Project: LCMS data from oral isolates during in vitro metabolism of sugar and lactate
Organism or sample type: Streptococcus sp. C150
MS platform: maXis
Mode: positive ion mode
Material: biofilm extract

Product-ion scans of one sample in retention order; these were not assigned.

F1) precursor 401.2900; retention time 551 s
115.958 13
116.031 13
164.030 13
182.059 9
184.022 10
228.066 12
247.938 10
249.964 11
252.952 10
270.913 14
294.997 11
296.863 11
308.935 10
311.900 13
312.197 12
313.208 11
316.939 10
316.988 12
327.992 10
336.907 12
341.207 13
343.225 18
349.219 11
354.782 11
355.438 13
356.993 13
358.993 30
360.140 9
361.043 9
366.997 9
370.984 11
377.004 10
378.007 21
387.008 11
395.974 11
401.285 100

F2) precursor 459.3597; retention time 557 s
119.082 3
154.937 2
163.070 2
174.986 3
184.078 3
215.182 2
230.002 3
265.097 2
269.003 3
309.171 3
321.126 3
322.912 2
326.041 2
331.219 2
335.192 2
339.286 2
346.939 2
354.980 2
371.160 3
372.169 2
376.690 3
389.164 2
394.008 2
401.250 4
405.158 2
413.250 2
415.138 2
419.250 5
420.263 2
423.496 4
423.983 2
424.693 3
430.495 3
437.885 2
439.127 3
459.354 100

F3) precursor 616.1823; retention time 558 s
204.923 7
275.158 6
299.187 9
306.043 8
329.847 7
335.171 6
362.125 6
365.132 10
427.099 7
447.305 6
471.204 7
495.095 6
498.146 6
499.162 10
511.156 7
515.507 8
526.943 6
536.138 6
541.140 8
544.156 7
546.105 7
551.649 6
554.916 6
555.164 13
556.169 6
557.162 100
557.324 6
558.163 62
559.087 7
559.178 10
561.216 6
568.244 7
569.141 6
585.152 6
614.171 23
614.369 6

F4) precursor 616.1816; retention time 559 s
135.005 4
206.076 4
244.077 5
269.039 3
282.920 4
319.227 3
347.988 4
365.123 5
365.177 4
378.036 4
415.953 3
423.234 3
433.966 3
457.213 3
478.272 3
485.116 4
496.167 3
497.142 4
498.146 14
499.149 8
512.124 3
529.880 3
536.903 3
555.158 7
556.166 5
556.253 4
556.958 3
557.163 57
557.217 7
558.159 29
559.170 7
559.713 4
575.387 3
598.150 3
614.180 5
616.173 100

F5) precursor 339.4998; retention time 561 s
154.980 39
156.136 42
159.079 44
159.115 43
163.065 41
163.084 47
167.010 38
184.076 68
194.996 49
215.036 39
224.918 50
226.167 40
251.132 48
258.922 56
259.162 30
262.253 33
275.892 36
276.954 46
277.212 33
287.923 54
295.197 40
295.982 39
296.901 44
297.869 42
299.166 100
300.170 62
301.344 36
314.075 46
315.887 37
318.230 49
321.233 39
321.319 52
323.202 45
325.180 46
334.101 49
337.112 45

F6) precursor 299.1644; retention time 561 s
109.100 9
140.917 9
145.098 9
149.129 8
151.146 11
177.880 9
188.894 9
197.007 9
197.125 11
202.957 12
209.130 6
226.021 7
233.925 11
234.881 9
237.132 10
241.206 9
243.133 9
252.953 11
255.211 6
256.261 8
257.250 13
258.218 8
258.252 9
258.276 12
259.015 7
259.288 8
265.133 7
273.968 7
275.244 5
275.267 11
280.269 6
281.109 6
281.183 10
283.205 13
297.141 9
299.161 100

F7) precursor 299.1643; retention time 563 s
95.082 7
125.132 8
128.949 8
136.936 7
147.082 8
152.045 7
157.100 8
166.940 7
171.077 7
183.078 9
184.075 10
197.094 7
205.117 8
219.118 11
221.031 8
221.931 9
232.930 7
239.177 8
239.235 7
248.955 7
253.202 7
257.109 7
257.250 12
258.151 7
258.252 8
258.278 26
259.069 7
261.127 7
272.974 7
273.105 7
275.264 7
281.202 7
282.285 7
283.206 10
297.227 8
299.162 100

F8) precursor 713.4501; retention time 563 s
175.062 70
198.146 66
203.175 70
230.102 57
245.182 72
265.094 68
281.269 100
299.165 81
307.016 70
312.948 59
319.221 58
327.887 67
337.211 58
345.250 56
365.123 63
366.143 54
369.977 56
392.312 71
431.735 51
464.339 82
496.881 78
521.144 67
563.425 62
572.160 57
575.478 63
615.169 51
629.846 65
644.011 72
655.831 51
673.160 63
690.344 61
692.945 78
693.695 58
705.999 52
710.209 57
711.403 82

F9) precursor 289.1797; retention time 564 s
101.947 8
114.137 7
129.065 7
130.934 7
133.102 10
135.119 7
146.998 8
162.900 7
164.042 9
164.073 9
176.947 7
183.113 10
186.133 9
195.109 7
201.101 9
204.883 7
209.133 8
213.126 11
217.148 7
219.881 8
220.936 9
229.906 7
231.178 18
233.079 9
235.938 9
253.190 9
255.952 8
256.025 11
263.118 11
269.184 9
270.137 10
270.219 9
271.194 8
273.214 7
287.333 10
289.176 100

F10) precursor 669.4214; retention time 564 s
186.924 5
242.953 6
276.176 5
280.112 6
331.197 6
343.131 6
365.188 5
391.184 6
392.319 6
396.722 5
406.161 5
406.297 6
442.972 6
453.849 7
474.883 5
480.208 12
500.940 6
513.219 7
517.828 7
538.362 7
558.175 5
569.564 5
571.165 5
584.108 7
598.384 7
599.406 6
601.918 6
621.224 5
623.230 5
624.677 7
628.838 5
630.185 10
649.131 6
653.260 17
656.698 6
669.417 100

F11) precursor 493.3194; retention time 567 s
107.974 61
127.035 57
173.077 88
174.079 49
183.932 62
184.067 59
184.102 57
188.014 57
193.152 56
199.094 51
204.949 71
216.855 76
233.009 45
253.082 100
255.176 60
287.147 69
288.001 48
324.233 55
348.300 44
355.078 71
361.016 44
379.461 72
417.216 43
423.099 74
429.146 62
433.307 57
434.124 51
436.678 86
452.150 69
453.171 49
455.223 67
458.814 45
459.936 68
469.158 57
473.050 60
491.290 47

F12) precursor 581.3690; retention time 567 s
100.989 11
131.000 12
200.103 9
215.083 8
215.112 7
231.905 8
238.955 8
240.944 12
246.108 7
301.980 8
325.208 7
326.210 11
352.148 10
354.864 9
356.441 10
362.872 7
370.153 8
374.850 11
380.074 8
382.884 7
399.490 7
408.925 8
420.099 9
445.283 8
450.011 10
456.298 10
460.051 11
461.277 14
479.273 8
481.921 9
486.147 9
525.094 8
539.752 10
541.460 9
561.326 7
581.365 100

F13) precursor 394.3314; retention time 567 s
123.034 9
168.027 10
184.070 8
218.853 8
238.119 8
243.158 8
261.175 7
261.983 7
262.137 7
269.205 8
273.003 7
284.294 9
287.950 9
308.887 7
309.199 9
312.079 8
317.204 7
321.925 8
327.217 9
329.236 10
330.900 10
333.148 8
333.173 8
349.003 9
350.008 9
351.196 8
355.205 8
361.270 9
367.187 7
370.030 9
373.957 10
376.188 8
382.265 10
392.111 12
394.326 100

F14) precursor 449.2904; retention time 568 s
108.088 15
112.048 12
135.040 9
148.996 9
163.080 14
189.159 10
201.906 10
208.095 9
234.964 7
236.941 12
251.943 15
280.145 13
284.919 12
312.845 10
325.169 8
331.207 8
334.042 14
359.237 11
367.195 8
377.191 14
383.227 10
385.889 13
386.894 10
388.246 15
389.164 9
390.744 14
395.178 12
395.423 18
396.905 10
402.112 8
406.140 11
409.238 11
423.283 11
424.192 10
427.206 8
449.288 100

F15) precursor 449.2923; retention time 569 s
127.038 9
173.119 14
198.126 12
208.029 9
255.068 15
257.106 11
258.951 6
273.145 13
274.023 13
306.935 10
307.951 9
323.216 12
333.221 12
337.170 9
341.236 28
345.250 10
349.200 10
357.158 6
359.234 9
368.153 11
371.172 16
371.199 5
371.970 8
377.262 10
397.214 9
402.247 14
402.962 9
406.875 11
407.172 10
409.190 8
420.299 8
425.279 10
426.219 15
427.852 9
447.314 7
449.288 100

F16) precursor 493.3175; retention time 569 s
100.073 11
111.037 10
111.115 11
130.020 9
139.893 10
142.055 8
171.067 11
173.082 17
183.102 15
185.073 8
195.001 8
270.991 11
289.147 10
305.911 9
311.025 8
311.263 9
311.773 15
319.246 12
343.131 8
350.689 18
351.252 9
365.146 8
383.909 8
386.874 10
402.060 9
404.173 8
409.738 8
412.874 8
419.170 10
422.239 18
430.024 11
431.205 9
435.950 8
462.201 9
471.195 8
493.313 100

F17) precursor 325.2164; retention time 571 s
95.084 4
141.049 9
146.011 10
204.092 7
206.928 13
212.070 6
213.967 5
226.916 10
236.911 7
260.937 11
262.927 8
266.918 8
284.117 9
285.006 8
285.958 13
286.271 7
286.325 10
295.931 8
310.309 10
319.936 9
321.183 9
323.195 23
323.251 7
325.212 100

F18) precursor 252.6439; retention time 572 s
102.922 11
107.962 17
111.115 13
118.921 100
119.937 18
120.920 15
122.107 15
136.929 97
137.130 14
137.935 16
138.930 18
142.946 15
143.065 20
152.959 15
153.092 14
154.939 35
164.139 17
172.950 29
173.012 16
176.945 14
186.946 14
188.216 13
189.162 17
190.962 28
191.182 21
201.920 15
210.970 16
212.946 13
213.923 16
215.182 12
216.984 12
228.944 14
230.951 21
233.182 14
241.135 14
251.120 15

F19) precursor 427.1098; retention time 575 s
105.034 54
108.044 57
151.011 49
152.143 56
161.006 59
163.081 54
171.077 55
179.003 83
197.012 91
198.020 57
207.005 49
276.867 46
277.073 50
286.918 59
295.083 44
301.037 58
305.066 61
313.970 59
319.040 54
341.074 44
356.217 46
361.925 50
365.133 86
366.138 100
373.234 59
377.197 41
385.166 56
387.854 49
399.159 45
400.127 49
402.703 55
407.831 59
415.272 41
417.110 59
423.193 51
425.325 45

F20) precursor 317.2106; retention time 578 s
95.086 5
139.075 8
143.089 10
171.083 9
184.086 10
194.932 5
206.958 11
209.939 7
220.020 7
229.074 7
230.147 8
249.866 6
256.908 11
258.884 9
269.879 8
273.217 7
274.914 6
284.157 12
298.219 9
299.895 8
301.223 4
315.192 7
315.223 7
317.206 100

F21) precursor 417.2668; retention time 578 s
198.017 10
199.122 20
201.022 14
237.175 13
256.963 13
258.119 8
277.129 9
287.242 8
291.219 9
293.949 9
301.220 8
313.205 11
317.137 6
317.811 13
332.948 11
336.097 9
341.177 8
341.213 13
346.261 12
351.190 14
352.914 11
357.144 8
357.196 11
357.870 14
362.133 13
365.789 6
369.177 10
375.190 8
375.849 12
393.195 10
398.183 15
399.916 13
412.139 8
415.276 9
417.262 100

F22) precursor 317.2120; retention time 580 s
131.082 9
135.920 10
137.069 8
175.107 8
187.949 8
197.049 12
201.166 10
209.064 8
213.007 14
213.132 7
216.152 8
221.893 11
226.170 10
230.939 11
230.975 10
242.017 11
248.936 9
250.130 8
252.936 9
258.954 13
260.943 12
264.861 9
275.891 9
276.897 8
282.894 9
288.217 9
289.137 8
293.856 8
297.182 9
299.195 7
300.195 8
302.215 9
303.070 9
315.227 10
315.336 8
317.208 100

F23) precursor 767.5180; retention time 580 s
168.937 13
219.003 12
288.917 18
321.137 12
340.937 12
351.371 15
362.906 9
365.147 16
418.946 12
427.988 9
445.124 10
446.111 12
466.868 10
481.022 10
505.605 11
506.823 14
542.799 13
570.172 12
599.382 13
602.040 12
618.203 10
622.054 13
628.723 14
631.820 12
679.946 12
688.144 17
690.166 14
696.061 10
703.843 12
719.302 11
721.957 13
733.666 11
742.962 11
752.147 13
755.748 12
767.513 100

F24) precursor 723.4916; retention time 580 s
295.048 6
339.187 7
365.146 9
366.134 13
379.178 11
381.107 6
382.107 11
383.106 5
383.212 6
418.294 7
427.099 7
444.095 6
471.152 8
491.166 5
491.250 6
501.122 8
515.810 6
531.150 5
554.218 7
558.875 8
566.159 8
574.309 8
594.796 6
605.135 8
613.896 5
625.862 6
626.619 6
634.846 7
644.037 6
645.040 7
690.841 8
693.228 6
702.418 7
703.125 5
704.107 6
723.485 100

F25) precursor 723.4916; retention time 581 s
107.974 6
127.112 6
130.048 4
195.079 4
214.048 5
243.105 4
358.902 5
365.137 9
365.177 5
366.140 5
367.138 5
379.145 5
381.113 20
381.185 5
382.113 15
383.107 4
383.227 5
384.106 6
399.088 6
401.274 5
429.261 5
444.104 5
445.123 5
479.151 5
569.241 5
613.339 5
629.012 5
644.003 6
650.165 5
651.572 6
654.074 5
664.631 5
666.485 4
700.842 5
713.309 7
723.487 100

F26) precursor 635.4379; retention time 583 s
105.035 3
107.966 4
177.165 3
224.205 3
250.946 4
267.934 5
287.006 3
291.225 3
303.112 3
311.204 3
365.135 13
366.137 3
382.118 3
465.029 3
483.216 3
498.009 3
508.456 3
521.135 3
522.790 4
539.239 3
539.660 4
555.217 3
558.161 3
567.045 3
571.104 3
574.233 3
589.503 4
591.404 3
591.752 3
606.811 3
607.242 3
608.513 3
609.014 4
615.021 3
629.871 5
635.431 100

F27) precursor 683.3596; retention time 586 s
243.099 3
265.100 3
299.168 3
313.036 2
322.061 3
341.208 100
342.212 16
343.210 6
365.135 33
366.139 13
367.136 5
389.211 2
394.965 4
407.666 3
412.506 3
421.067 3
427.248 3
450.113 3
499.129 3
500.410 2
521.121 2
524.174 2
555.873 2
580.320 3
592.527 2
628.134 2
640.228 3
643.998 5
656.112 3
656.173 4
657.152 2
676.899 3
680.446 2
680.488 4
681.089 3
681.312 3

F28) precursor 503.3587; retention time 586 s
140.145 3
160.985 2
189.929 2
203.144 3
229.942 2
260.121 3
269.241 2
283.024 3
284.144 3
287.151 2
300.036 4
315.343 3
317.914 3
321.208 3
322.898 4
343.839 2
350.235 2
364.694 3
369.223 3
389.129 3
401.123 4
419.170 2
422.481 4
434.826 3
437.236 2
440.918 2
447.457 4
447.929 4
459.053 4
462.081 4
462.368 3
478.442 2
480.176 3
486.801 3
501.239 2
503.352 100

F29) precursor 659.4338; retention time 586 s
184.073 7
185.136 6
186.082 8
213.106 7
303.227 6
314.122 5
314.209 5
327.236 5
338.129 5
341.208 100
342.214 15
343.213 10
351.263 4
361.089 5
365.128 5
371.184 6
409.356 6
436.928 5
438.919 7
491.087 6
514.243 5
540.155 5
551.789 5
558.151 11
591.401 5
596.020 5
598.033 6
613.171 5
616.171 37
616.248 5
617.174 22
622.029 5
632.631 6
639.150 5
644.677 5
649.872 6

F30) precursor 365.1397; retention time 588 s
125.000 3
163.020 2
169.079 2
180.080 3
180.933 3
201.163 3
207.051 2
231.217 3
243.098 3
243.888 3
249.901 3
251.101 2
253.871 3
263.199 3
264.268 6
287.323 2
305.358 3
305.971 4
314.742 3
321.126 3
322.236 3
323.016 4
323.223 3
324.197 3
324.226 3
325.180 3
325.220 5
327.224 14
328.353 2
333.283 3
341.218 4
345.222 6
348.301 2
354.250 3
363.247 4
365.135 100

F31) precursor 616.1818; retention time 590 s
192.956 7
253.849 5
313.207 7
317.212 6
322.269 6
327.228 10
329.175 5
340.886 5
342.203 6
342.656 7
345.195 6
346.958 5
361.187 6
415.978 6
441.244 5
465.128 6
471.200 5
477.050 5
498.147 15
500.157 8
511.152 5
527.135 6
541.923 5
543.574 6
555.171 13
557.164 48
558.166 39
559.162 7
562.528 5
571.171 5
587.244 7
594.797 5
600.309 5
602.153 6
614.176 9
616.176 100

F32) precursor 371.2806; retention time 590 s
123.112 4
209.067 5
214.182 4
240.966 4
247.935 5
254.925 4
270.926 5
277.143 5
277.932 4
283.261 9
283.315 4
308.846 4
311.945 5
319.157 4
324.111 5
330.998 5
331.954 4
338.003 4
343.231 4
350.287 4
352.167 4
358.013 6
358.967 5
369.230 5
371.277 100

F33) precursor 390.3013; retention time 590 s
130.996 24
138.939 45
149.022 30
158.924 32
211.138 25
252.013 35
255.052 30
279.157 30
290.214 27
290.947 27
291.960 25
306.887 30
311.942 34
329.934 29
339.000 39
340.104 30
343.271 27
348.996 28
349.978 42
355.960 26
358.273 26
360.938 28
370.915 24
378.141 28
388.281 100

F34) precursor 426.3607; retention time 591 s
91.049 4
99.110 4
128.067 3
131.048 4
144.099 5
167.144 4
171.044 3
198.053 3
224.936 3
241.921 3
246.952 3
255.151 3
283.202 3
302.108 3
316.185 3
319.188 9
320.203 3
325.208 3
332.916 3
334.101 4
337.200 10
338.212 3
338.916 4
339.154 3
341.177 3
349.226 3
355.220 7
356.681 4
367.283 6
368.285 3
378.884 4
380.408 3
383.204 3
401.175 3
405.187 4
426.357 100

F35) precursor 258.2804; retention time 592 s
71.091 8
95.090 11
109.079 9
141.163 12
155.995 6
169.107 10
175.028 10
187.090 9
190.973 6
195.930 14
196.137 7
196.918 9
203.998 8
210.115 9
212.145 9
223.163 9
229.158 7
231.093 8
236.877 6
239.984 10
240.262 6
256.306 16
258.277 100

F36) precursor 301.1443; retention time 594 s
95.084 63
123.008 61
131.094 55
135.112 49
135.944 49
141.021 66
147.117 100
149.090 54
159.084 50
171.085 53
175.144 57
181.101 50
183.116 61
184.952 59
185.100 46
195.115 49
201.121 72
209.139 51
215.179 48
222.988 51
229.164 46
232.005 57
232.946 53
233.186 57
238.110 59
239.177 48
245.083 48
248.942 65
257.247 51
258.247 64
258.283 56
269.130 65
280.936 49
285.222 86
286.231 62
295.948 54

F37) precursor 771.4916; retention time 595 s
107.970 11
184.073 6
264.828 4
366.265 7
412.899 7
425.432 4
426.372 5
426.499 7
473.232 5
492.915 4
495.410 4
512.814 7
514.911 5
532.853 7
533.203 7
538.930 9
540.016 5
546.240 6
566.936 4
571.161 6
590.834 5
602.002 4
617.167 6
620.125 6
622.022 5
632.101 8
669.402 9
672.180 5
678.609 10
680.845 6
681.385 5
690.460 6
728.061 4
748.849 6
769.229 6
771.484 100

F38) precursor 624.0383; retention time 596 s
269.936 2
289.941 2
311.946 1
329.955 1
331.951 3
351.961 1
373.963 1
391.977 1
393.968 3
395.967 1
413.976 3
415.970 3
455.988 3
456.988 1
475.989 4
477.989 4
540.005 11
541.004 2
558.016 4
622.028 100
624.033 3

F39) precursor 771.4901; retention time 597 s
240.185 8
293.212 8
303.924 7
374.080 6
382.927 8
404.270 6
409.911 6
413.263 5
415.811 7
423.177 10
435.216 6
452.866 8
484.196 5
492.906 6
553.155 7
560.396 6
569.146 6
585.211 7
594.297 8
609.221 8
622.054 9
630.991 5
633.197 9
644.014 6
665.427 6
679.827 6
683.902 8
685.355 6
725.057 6
742.138 7
742.789 6
745.943 6
767.529 6
767.960 6
768.500 7
771.482 100

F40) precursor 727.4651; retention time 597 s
136.064 12
282.275 8
301.147 9
365.139 6
366.925 8
383.944 8
408.289 7
420.263 8
426.355 11
453.883 12
455.287 8
459.906 6
469.206 8
512.926 6
514.126 7
516.819 6
527.195 10
551.902 9
558.608 8
559.845 6
567.794 10
588.330 11
618.045 8
622.004 6
624.837 6
641.366 6
655.352 7
656.173 6
661.808 7
686.997 8
689.769 8
690.036 6
700.958 7
725.517 6
725.791 6
727.459 100
